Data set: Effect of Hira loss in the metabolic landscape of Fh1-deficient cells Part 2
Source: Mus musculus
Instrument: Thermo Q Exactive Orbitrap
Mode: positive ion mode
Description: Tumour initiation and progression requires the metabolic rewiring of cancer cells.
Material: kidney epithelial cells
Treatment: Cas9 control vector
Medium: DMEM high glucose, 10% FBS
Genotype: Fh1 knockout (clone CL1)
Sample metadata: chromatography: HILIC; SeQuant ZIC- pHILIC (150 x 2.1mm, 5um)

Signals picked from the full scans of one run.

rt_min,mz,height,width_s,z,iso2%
1.47,183.138,2.5e5,5,-,-
1.47,235.169,2.3e5,6,-,-
1.47,198.185,1.9e5,18,-,-
1.49,472.275,1.2e6,8,-,-
1.49,468.308,6.3e5,10,-,-
1.49,208.154,5.9e5,5,-,-
1.49,153.091,5.8e5,10,-,-
1.49,440.314,5.0e5,13,-,-
1.49,187.097,4.7e5,10,-,-
1.49,483.364,4.1e5,11,-,-
1.49,211.133,3.9e5,10,-,-
1.49,211.096,3.0e5,8,-,-
1.49,227.128,2.7e5,6,-,-
1.49,365.207,2.5e5,5,-,-
1.49,149.096,1.8e5,8,-,-
1.51,432.280,1.2e6,10,1,-
1.51,145.134,1.1e6,6,-,-
1.51,428.249,8.8e5,6,-,-
1.51,369.351,6.8e5,30,1,-
1.51,311.178,6.1e5,10,-,-
1.51,237.170,5.4e5,9,-,-
1.51,364.142,5.3e5,8,-,-
1.51,253.155,4.4e5,10,-,-
1.51,244.191,4.1e5,5,-,-
1.51,226.180,4.1e5,8,-,-
1.51,202.090,4.0e5,8,-,-
1.51,217.107,3.7e5,42,-,-
1.51,169.122,3.1e5,14,-,-
1.51,229.143,2.7e5,8,-,-
1.51,169.086,2.5e5,11,-,-
1.51,213.112,2.5e5,11,-,-
1.51,165.091,2.4e5,8,-,-
1.51,237.112,2.2e5,9,-,-
1.53,183.102,9.2e5,8,-,-
1.53,223.154,7.1e5,5,-,-
1.53,196.154,6.7e5,5,-,-
1.53,343.295,6.6e5,6,-,-
1.53,180.102,6.1e5,9,-,-
1.53,384.223,5.4e5,5,-,-
1.53,318.300,5.4e5,14,-,-
1.53,175.133,5.2e5,8,-,-
1.53,348.310,4.8e5,9,-,-
1.53,135.102,4.5e5,53,-,-
1.53,133.086,3.8e5,14,-,-
1.53,109.101,3.0e5,14,-,-
1.53,155.107,2.9e5,14,-,-
1.53,218.139,2.8e5,8,-,-
1.53,149.117,2.8e5,81,-,-
1.53,141.091,2.5e5,14,-,-
1.53,172.133,2.2e5,8,-,-
1.53,477.310,2.0e5,6,-,-
1.53,196.170,1.7e5,8,-,-
1.55,283.175,8.9e5,5,-,-
1.55,209.138,8.3e5,6,-,-
1.55,314.181,4.7e5,6,-,-
1.55,156.138,4.2e5,11,-,-
1.55,358.207,4.0e5,5,-,-
1.55,158.118,3.7e5,8,-,-
1.55,394.189,3.6e5,6,-,-
1.55,174.112,3.3e5,11,-,-
1.55,201.112,2.5e5,9,-,-
1.55,164.074,2.3e5,8,-,-
1.55,269.138,2.3e5,5,-,-
1.55,120.081,2.0e5,8,-,-
1.55,155.070,1.9e5,13,-,-
1.55,367.196,1.9e5,6,-,-
1.55,234.133,1.4e5,18,-,-
1.55,216.123,1.4e5,8,-,-
1.57,203.139,1.2e6,5,-,-
1.57,208.064,1.1e6,5,-,-
1.57,219.080,1.0e6,4,-,-
1.57,233.149,9.3e5,5,-,-
1.57,203.048,8.5e5,6,-,-
1.57,116.053,7.7e5,6,-,-
1.57,228.123,7.7e5,8,-,-
1.57,260.160,7.5e5,5,-,-
1.57,99.026,5.7e5,4,-,-
1.57,256.131,5.2e5,5,-,-
1.57,204.123,5.0e5,6,-,-
1.57,212.149,4.3e5,4,-,-
1.57,192.069,4.0e5,6,-,-
1.57,163.058,3.9e5,5,-,-
1.57,170.117,3.7e5,6,-,-
1.57,188.128,3.5e5,8,-,-
1.57,182.048,3.3e5,8,-,-
1.57,209.102,3.1e5,5,-,-
1.57,177.112,2.7e5,9,-,-
1.57,186.112,2.2e5,10,-,-
1.57,178.107,2.1e5,8,-,-
1.57,184.060,1.6e5,8,-,-
1.59,167.086,3.9e5,5,-,-
1.59,122.096,3.8e5,10,-,-
1.59,524.216,2.3e5,9,-,-
1.59,180.065,2.0e5,6,-,-
1.61,219.134,7.6e5,9,-,-
1.61,246.170,6.4e5,8,-,-
1.61,184.091,5.4e5,8,-,-
1.61,109.059,4.0e5,6,-,-
1.61,158.081,3.7e5,8,-,-
1.61,160.097,3.0e5,20,-,-
